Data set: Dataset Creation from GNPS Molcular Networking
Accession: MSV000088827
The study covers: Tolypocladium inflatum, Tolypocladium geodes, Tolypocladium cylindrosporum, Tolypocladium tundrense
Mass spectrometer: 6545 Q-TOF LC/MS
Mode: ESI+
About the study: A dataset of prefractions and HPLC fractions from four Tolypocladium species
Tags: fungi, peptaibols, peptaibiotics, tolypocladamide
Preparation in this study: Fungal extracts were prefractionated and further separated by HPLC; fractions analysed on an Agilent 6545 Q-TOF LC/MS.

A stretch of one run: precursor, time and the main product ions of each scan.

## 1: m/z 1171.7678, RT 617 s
[222.148,100] [613.395,87] [631.407,41] [417.273,35] [528.345,31] [194.152,28] [632.406,27] [614.399,27] [223.151,24] [744.488,16]

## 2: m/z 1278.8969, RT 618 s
[1278.899,100] [537.370,2] [713.408,2] [479.348,2] [826.946,1] [1276.907,1] [767.423,1] [807.565,1]

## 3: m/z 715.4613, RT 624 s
[339.163,100] [395.189,44] [340.167,17] [268.126,12] [396.194,9] [251.099,9] [365.143,8] [715.463,7] [377.178,6] [86.060,3]

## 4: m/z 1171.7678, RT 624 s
[942.625,100] [631.406,100] [943.630,99] [744.489,79] [1027.682,78] [745.491,53] [858.572,51] [857.574,48] [1028.678,40] [222.147,38]

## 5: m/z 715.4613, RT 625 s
[715.460,100] [395.187,3] [395.127,3] [694.346,1] [670.149,1] [354.096,1] [303.265,1] [572.265,1] [59.061,1] [548.258,1]

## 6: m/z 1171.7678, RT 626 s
[1171.768,100] [1027.678,97] [1028.681,60] [1029.689,19] [942.627,17] [943.619,15] [857.575,14] [222.147,13] [633.417,12] [1045.684,11]

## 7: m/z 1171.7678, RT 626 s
[222.148,100] [631.405,79] [613.396,65] [614.395,43] [632.406,38] [223.152,36] [417.273,28] [528.342,26] [194.153,22] [418.274,22]

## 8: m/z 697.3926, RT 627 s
[697.393,100] [377.110,2] [682.419,1] [683.402,1] [366.076,1] [321.088,1] [653.394,1] [413.270,1] [544.381,1] [378.114,1]

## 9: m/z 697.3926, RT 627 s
[697.393,100] [324.116,41] [389.150,14] [321.086,10] [325.128,7] [483.286,7] [569.334,6] [252.063,6] [187.150,6] [303.080,5]

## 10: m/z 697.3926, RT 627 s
[197.058,100] [136.006,95] [236.068,94] [303.195,91] [393.174,89] [337.146,83] [209.058,80] [201.033,78] [95.083,74] [109.990,73]

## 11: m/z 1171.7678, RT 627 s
[1171.765,100] [1027.675,70] [1028.681,47] [942.623,22] [943.624,13] [744.481,13] [1029.691,13] [613.401,7] [222.148,5] [1030.701,5]

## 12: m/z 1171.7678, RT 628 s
[631.404,100] [942.620,99] [857.573,80] [943.630,75] [613.393,73] [744.489,69] [1028.680,61] [1027.671,50] [858.574,47] [614.396,40]

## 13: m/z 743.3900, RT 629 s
[321.085,100] [377.113,58] [365.076,32] [322.087,32] [262.047,17] [389.148,17] [653.392,14] [390.151,11] [280.055,10] [366.079,10]

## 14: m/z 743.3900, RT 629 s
[262.048,100] [321.087,73] [252.065,56] [278.085,51] [236.069,51] [124.006,44] [226.085,42] [197.059,41] [250.049,39] [193.026,39]

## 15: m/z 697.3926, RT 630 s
[697.392,100] [365.076,3] [377.109,3] [177.108,2] [321.084,1] [324.119,1] [690.376,1] [653.399,1] [177.124,1] [681.417,1]

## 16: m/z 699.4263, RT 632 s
[699.429,100] [383.127,8] [324.116,5] [377.111,2] [413.925,2] [84.045,2] [263.086,1] [697.382,1] [631.421,1] [683.414,1]

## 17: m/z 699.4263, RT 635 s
[324.116,100] [699.425,77] [325.118,24] [398.301,19] [303.267,19] [196.057,11] [307.086,10] [399.306,8] [173.029,7] [123.053,5]

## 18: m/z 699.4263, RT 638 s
[699.422,100] [324.115,3] [383.130,1] [157.098,1] [684.381,1] [222.145,1] [133.084,1] [262.113,1] [398.301,1] [379.128,1]

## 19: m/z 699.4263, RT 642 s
[324.116,100] [669.457,74] [379.128,73] [70.064,67] [607.873,58] [222.151,51] [552.335,48] [685.519,46] [605.357,40] [188.103,36]

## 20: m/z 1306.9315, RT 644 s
[1306.931,100] [689.477,2] [1060.972,1] [787.475,1] [708.492,1] [493.360,1]

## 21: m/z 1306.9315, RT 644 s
[1306.932,100] [689.483,2] [560.715,1] [280.224,1] [1197.407,1] [604.429,1] [1018.719,1] [820.571,1] [617.413,1] [605.426,1]

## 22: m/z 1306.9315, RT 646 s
[1306.931,100] [689.481,1] [707.496,1] [820.578,1]

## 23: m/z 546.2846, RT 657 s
[546.284,100] [215.077,1] [233.117,1] [224.163,1] [172.075,1] [196.111,1] [293.143,1] [528.247,1] [185.078,1] [289.176,1]

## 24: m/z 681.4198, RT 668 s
[681.418,100] [361.146,6] [211.109,4] [642.336,4] [362.139,3] [454.326,3] [315.343,2] [232.126,2] [275.107,2] [195.108,2]

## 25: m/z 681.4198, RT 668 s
[681.417,100] [361.146,40] [305.122,15] [362.146,11] [173.130,8] [555.374,8] [265.253,6] [274.116,6] [59.059,6] [333.112,5]

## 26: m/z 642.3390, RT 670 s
[253.103,100] [642.339,46] [271.115,31] [254.107,14] [135.042,11] [255.107,7] [123.041,7] [626.337,7] [272.117,7] [624.329,6]

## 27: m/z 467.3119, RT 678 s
[467.311,100] [135.079,5] [155.104,3] [113.058,2] [226.124,2] [150.134,2] [328.169,1] [449.361,1] [413.334,1] [314.991,1]

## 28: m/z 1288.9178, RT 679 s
[1288.917,100] [689.481,4] [671.387,4] [671.470,3] [280.223,3] [627.355,2] [1274.740,2] [84.080,2] [1000.698,1] [1002.701,1]

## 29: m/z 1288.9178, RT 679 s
[1288.918,100] [671.477,13] [689.477,10] [475.350,8] [280.226,8] [672.478,6] [802.558,5] [803.577,4] [690.485,4] [532.378,4]

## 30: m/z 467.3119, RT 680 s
[467.313,100] [261.057,6] [451.336,6] [137.057,5] [431.314,4] [183.077,4] [159.078,4] [130.066,3] [99.984,2] [368.306,2]

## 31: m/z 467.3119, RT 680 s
[467.312,100] [213.128,26] [251.152,25] [282.187,21] [293.150,20] [95.084,18] [125.114,18] [212.106,17] [297.214,12] [122.103,11]

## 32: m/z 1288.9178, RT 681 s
[1288.918,100] [671.476,3] [280.223,3] [689.474,3] [204.165,2] [756.302,2] [488.360,2] [715.424,1] [1170.742,1] [626.346,1]

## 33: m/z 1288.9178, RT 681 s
[1288.917,100] [689.481,16] [671.469,12] [374.271,8] [204.169,8] [252.228,7] [280.225,5] [672.467,5] [586.420,4] [915.657,4]

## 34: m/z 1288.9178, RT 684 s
[1288.916,100] [689.483,4] [84.081,3] [1086.747,2] [604.435,2] [688.362,2] [532.375,1] [1000.709,1] [252.238,1] [882.800,1]

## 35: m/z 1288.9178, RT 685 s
[1288.916,100] [689.480,10] [289.216,6] [672.470,4] [600.446,4] [1233.000,3] [84.080,2] [671.469,2] [1273.176,2] [532.383,2]

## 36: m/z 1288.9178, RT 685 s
[1288.920,100] [802.565,11] [689.480,7] [204.169,7] [1086.767,7] [803.569,6] [84.081,6] [586.417,5] [475.353,5] [280.224,5]

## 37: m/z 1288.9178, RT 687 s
[1288.913,100] [1251.432,4] [280.224,4] [802.550,3] [671.471,2] [626.338,2] [667.268,2] [604.429,2] [1173.020,2] [418.268,2]

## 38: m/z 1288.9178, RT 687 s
[1288.918,100] [671.470,31] [280.226,11] [689.481,9] [915.655,9] [604.431,8] [84.080,8] [672.476,7] [204.166,6] [85.082,6]

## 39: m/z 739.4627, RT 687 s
[739.462,100] [161.119,10] [253.213,9] [480.284,7] [731.478,6] [252.178,4] [704.996,4] [682.926,3] [647.190,3] [177.114,2]

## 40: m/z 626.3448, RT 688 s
[626.344,100] [470.228,22] [471.235,7] [542.289,6] [500.237,5] [608.328,3] [501.241,2] [482.228,2] [472.237,2] [609.344,2]

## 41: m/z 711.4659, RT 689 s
[583.407,100] [584.412,47] [452.350,32] [666.443,25] [564.413,20] [668.454,14] [585.421,14] [498.360,12] [408.321,12] [667.451,11]

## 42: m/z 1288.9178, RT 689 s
[1288.916,100] [671.474,10] [689.487,9] [716.391,7] [604.435,6] [349.161,5] [487.180,4] [1085.753,4] [688.350,4] [475.370,4]

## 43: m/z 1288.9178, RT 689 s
[671.470,100] [84.081,97] [689.480,94] [802.562,83] [1288.912,83] [280.227,69] [672.478,48] [586.419,45] [604.438,42] [475.355,42]

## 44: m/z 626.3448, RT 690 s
[626.344,100] [188.106,1] [158.906,1] [221.136,1] [351.250,1] [93.068,1] [194.154,1]

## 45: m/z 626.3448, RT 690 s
[626.343,100] [470.230,17] [542.283,13] [500.236,6] [89.060,5] [543.289,4] [494.252,4] [471.232,3] [557.333,3] [151.034,3]

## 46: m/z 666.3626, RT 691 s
[666.361,100] [154.120,14] [649.505,12] [635.330,10] [321.239,10] [338.192,9] [208.122,8] [581.291,7] [261.125,7] [474.332,7]

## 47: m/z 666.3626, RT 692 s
[666.363,100] [103.040,11] [89.057,10] [622.414,9] [622.188,8] [355.225,6] [589.289,5] [632.346,5] [64.976,4] [504.955,4]

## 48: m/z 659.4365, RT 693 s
[659.434,100] [435.265,7] [186.123,6] [562.835,5] [401.111,5] [321.242,5] [215.136,5] [531.375,5] [393.212,4] [222.144,4]

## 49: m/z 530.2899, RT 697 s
[258.127,100] [314.118,87] [286.123,84] [158.095,81] [196.110,80] [182.095,74] [91.054,67] [97.064,66] [181.086,60] [195.104,57]

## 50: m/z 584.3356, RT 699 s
[584.336,100] [139.112,15] [482.269,9] [84.081,9] [214.123,8] [501.283,7] [543.342,6] [454.273,5] [213.035,5] [423.264,5]

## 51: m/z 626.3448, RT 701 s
[626.344,100] [253.103,48] [470.229,16] [471.227,7] [254.108,7] [87.044,6] [500.241,6] [501.364,5] [501.243,5] [343.218,5]

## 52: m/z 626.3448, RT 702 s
[626.344,100] [159.041,1] [470.229,1] [253.104,1] [500.244,1] [608.335,1] [147.117,1]

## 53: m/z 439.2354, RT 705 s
[110.975,100] [81.000,67] [97.968,55] [119.016,32] [98.975,30] [167.037,28] [131.018,27] [56.966,26] [153.022,23] [133.031,22]

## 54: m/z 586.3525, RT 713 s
[196.111,100] [586.352,89] [197.115,15] [214.122,11] [85.065,7] [97.065,7] [198.128,6] [569.344,5] [95.047,5] [514.292,5]

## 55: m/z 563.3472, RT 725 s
[563.347,100] [433.284,32] [88.073,12] [515.323,9] [152.105,8] [301.116,7] [436.279,7] [111.078,6] [546.344,6] [528.462,6]

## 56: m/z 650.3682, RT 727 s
[186.091,100] [224.105,96] [105.069,86] [133.100,85] [97.065,79] [143.086,77] [71.048,77] [227.088,67] [212.107,66] [175.129,64]

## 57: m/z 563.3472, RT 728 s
[563.348,100] [433.283,21] [91.965,15] [266.210,9] [149.059,6] [502.197,6] [434.288,6] [89.062,6] [435.139,5] [435.286,5]

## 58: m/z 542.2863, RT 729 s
[542.288,100] [412.306,9] [57.068,5] [99.987,4] [67.015,3] [135.039,3] [335.272,3] [151.144,2] [239.121,2] [344.160,2]

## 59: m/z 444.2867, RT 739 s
[73.044,100] [147.066,80] [142.076,59] [89.058,54] [330.054,47] [69.070,43] [73.089,42] [208.035,38] [214.092,29] [109.105,27]

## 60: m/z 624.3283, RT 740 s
[624.327,100] [135.040,10] [608.335,2] [282.249,2] [123.039,2] [235.089,2] [281.248,2] [172.052,2] [540.001,1] [256.104,1]

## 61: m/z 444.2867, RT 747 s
[155.032,100] [111.044,90] [161.094,89] [267.151,70] [209.116,69] [188.105,67] [147.064,43] [291.254,41] [198.126,40] [281.174,36]

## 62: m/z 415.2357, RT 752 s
[95.016,100] [112.991,63] [54.985,61] [110.974,53] [56.965,48] [123.047,45] [295.193,44] [137.064,38] [165.093,34] [98.975,30]

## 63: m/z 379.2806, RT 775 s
[379.282,100] [96.018,38] [131.007,34] [338.285,17] [362.199,12] [193.082,10] [352.357,10] [96.921,9] [282.313,8] [361.235,7]

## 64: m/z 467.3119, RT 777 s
[467.313,100] [89.022,3] [282.274,3] [300.307,2] [287.135,2] [425.188,2] [450.300,2] [149.025,2] [321.149,1] [254.945,1]

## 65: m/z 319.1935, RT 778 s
[319.193,100] [81.000,5] [302.257,4] [207.068,3] [176.072,3] [177.161,3] [251.127,2] [161.099,2] [133.031,2] [189.096,2]

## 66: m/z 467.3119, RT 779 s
[467.311,100] [165.085,7] [250.156,5] [281.096,5] [297.213,5] [445.835,4] [450.320,3] [379.223,2] [200.102,2] [381.298,2]

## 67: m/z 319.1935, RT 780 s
[319.194,100] [149.016,5] [83.086,4] [247.089,4] [167.140,3] [163.144,3] [208.107,3] [253.069,2] [280.042,2] [243.143,2]

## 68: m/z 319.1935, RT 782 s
[110.974,100] [81.001,94] [66.986,34] [54.986,27] [55.054,26] [121.030,21] [97.966,21] [95.016,20] [112.969,18] [95.059,17]

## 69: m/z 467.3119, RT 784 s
[467.312,100] [131.083,55] [186.101,50] [163.110,49] [259.124,42] [155.069,34] [93.031,31] [147.062,31] [107.084,27] [224.143,26]

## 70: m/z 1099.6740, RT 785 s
[543.241,100] [544.244,44] [1099.677,17] [729.396,11] [561.229,11] [560.217,9] [545.247,9] [730.408,9] [1081.641,7] [731.420,6]

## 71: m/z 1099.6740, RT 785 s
[543.242,100] [544.247,52] [545.255,18] [556.266,8] [269.007,7] [344.193,6] [415.179,6] [946.617,6] [629.370,5] [527.241,5]

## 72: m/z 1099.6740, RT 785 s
[543.241,100] [544.245,64] [545.252,19] [557.253,12] [344.194,12] [443.231,11] [546.256,10] [221.089,8] [649.406,7] [456.017,7]

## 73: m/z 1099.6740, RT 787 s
[543.242,100] [544.244,47] [545.259,26] [1099.671,21] [663.460,10] [824.412,8] [483.122,8] [694.463,6] [344.192,5] [573.254,5]

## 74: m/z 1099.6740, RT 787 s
[543.242,100] [544.246,33] [545.257,15] [714.412,12] [349.111,12] [498.224,10] [415.182,9] [329.144,9] [380.165,9] [333.129,8]

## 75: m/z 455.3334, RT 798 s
[455.333,100] [123.115,5] [218.196,5] [341.279,4] [195.134,3] [401.311,3] [252.173,2] [174.089,2] [182.095,2] [421.322,2]

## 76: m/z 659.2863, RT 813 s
[659.287,100] [155.077,1] [184.073,1] [240.195,1]

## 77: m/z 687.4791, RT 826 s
[687.478,100] [177.108,3] [191.183,2] [344.129,2] [653.433,1] [315.187,1] [519.305,1] [335.220,1] [117.094,1] [669.471,1]

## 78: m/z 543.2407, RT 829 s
[543.241,100] [309.275,4] [415.182,3] [223.150,2] [197.080,1] [525.263,1] [349.110,1] [239.087,1] [501.237,1] [416.256,1]

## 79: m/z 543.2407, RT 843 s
[543.241,100] [344.194,5] [327.225,4] [498.216,3] [397.176,3] [135.115,3] [503.241,2] [415.180,2] [442.231,2] [468.292,2]

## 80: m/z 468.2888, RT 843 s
[250.159,100] [251.161,23] [231.137,22] [468.289,21] [380.233,14] [226.157,13] [71.049,12] [83.048,12] [251.137,11] [440.298,11]

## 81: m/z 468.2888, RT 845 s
[250.159,100] [251.161,32] [468.288,30] [450.277,12] [451.279,11] [239.148,8] [426.277,8] [199.110,7] [440.295,7] [287.159,7]

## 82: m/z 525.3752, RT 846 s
[525.376,100] [156.064,7] [191.102,7] [243.114,5] [341.305,5] [154.160,4] [295.273,3] [140.068,3] [283.262,3] [166.921,2]

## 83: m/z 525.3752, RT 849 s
[525.375,100] [323.228,9] [453.184,8] [127.029,7] [292.195,6] [194.921,6] [455.199,5] [69.071,5] [438.152,4] [90.975,4]

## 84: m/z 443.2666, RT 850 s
[323.224,100] [324.227,23] [397.261,12] [443.266,12] [111.116,8] [325.229,5] [327.214,5] [57.071,3] [395.245,3] [95.084,3]

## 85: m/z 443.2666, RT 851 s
[323.223,100] [123.046,54] [97.031,40] [56.965,34] [97.965,28] [181.054,27] [82.980,27] [54.985,26] [131.000,24] [83.016,20]

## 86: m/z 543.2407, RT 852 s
[543.242,100] [526.211,3] [471.174,3] [408.754,2] [372.173,2] [194.151,2] [470.171,2] [501.223,2] [90.975,2] [473.221,2]

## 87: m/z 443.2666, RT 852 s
[323.225,100] [324.229,28] [443.266,18] [398.262,8] [397.261,5] [409.338,5] [137.016,4] [367.247,3] [378.204,3] [342.242,3]

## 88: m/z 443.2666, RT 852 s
[323.225,100] [324.228,28] [112.991,12] [325.229,6] [139.079,5] [56.965,5] [167.109,4] [83.016,3] [107.016,3] [163.099,3]

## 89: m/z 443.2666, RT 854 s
[323.224,100] [324.228,14] [112.991,10] [98.975,5] [81.068,4] [131.001,4] [93.068,3] [55.053,3] [111.048,2] [183.098,2]

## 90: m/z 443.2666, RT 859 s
[323.224,100] [324.227,17] [443.268,11] [379.251,7] [397.264,6] [398.269,3] [380.254,3] [331.255,3] [71.084,3] [130.999,2]

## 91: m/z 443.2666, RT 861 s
[323.224,100] [324.228,26] [397.259,22] [443.266,10] [131.000,3] [273.183,3] [137.019,2] [325.228,2]

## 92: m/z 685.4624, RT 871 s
[685.463,100] [101.058,5] [355.204,4] [501.254,4] [677.411,4] [369.221,4] [99.044,3] [399.137,3] [669.469,3] [657.361,3]

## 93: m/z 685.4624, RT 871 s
[685.464,100] [317.205,27] [187.107,27] [333.197,25] [255.057,22] [391.248,21] [215.124,20] [224.079,20] [133.083,17] [390.224,16]

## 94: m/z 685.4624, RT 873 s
[685.466,100] [59.049,22] [133.084,17] [307.153,14] [365.275,10] [389.232,9] [669.517,6] [600.810,5] [265.166,5] [668.393,5]

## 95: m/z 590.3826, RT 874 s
[198.127,100] [266.189,47] [590.378,12] [575.348,12] [161.115,10] [161.130,8] [183.102,8] [355.063,8] [157.101,8] [572.372,7]

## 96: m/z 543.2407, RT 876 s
[543.242,100] [222.147,27] [408.755,16] [392.138,13] [224.123,11] [316.979,5] [536.400,5] [145.097,5] [57.067,3] [228.101,3]

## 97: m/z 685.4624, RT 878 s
[685.464,100] [578.092,27] [204.134,26] [325.131,20] [177.162,18] [111.078,18] [333.201,15] [307.261,15] [361.163,13] [86.103,13]

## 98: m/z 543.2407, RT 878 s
[543.241,100] [104.105,22] [527.666,13] [194.150,12] [273.169,9] [501.238,9] [171.100,6] [184.072,6] [284.262,5] [125.134,5]

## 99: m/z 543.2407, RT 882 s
[543.241,100] [305.120,9] [341.154,7] [344.194,6] [415.180,5] [249.164,5] [155.105,5] [510.384,4] [383.145,2] [219.171,1]

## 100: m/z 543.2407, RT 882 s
[166.045,100] [168.093,98] [119.084,69] [152.030,68] [135.079,67] [84.078,48] [205.048,44] [141.030,32] [251.096,26] [111.079,24]
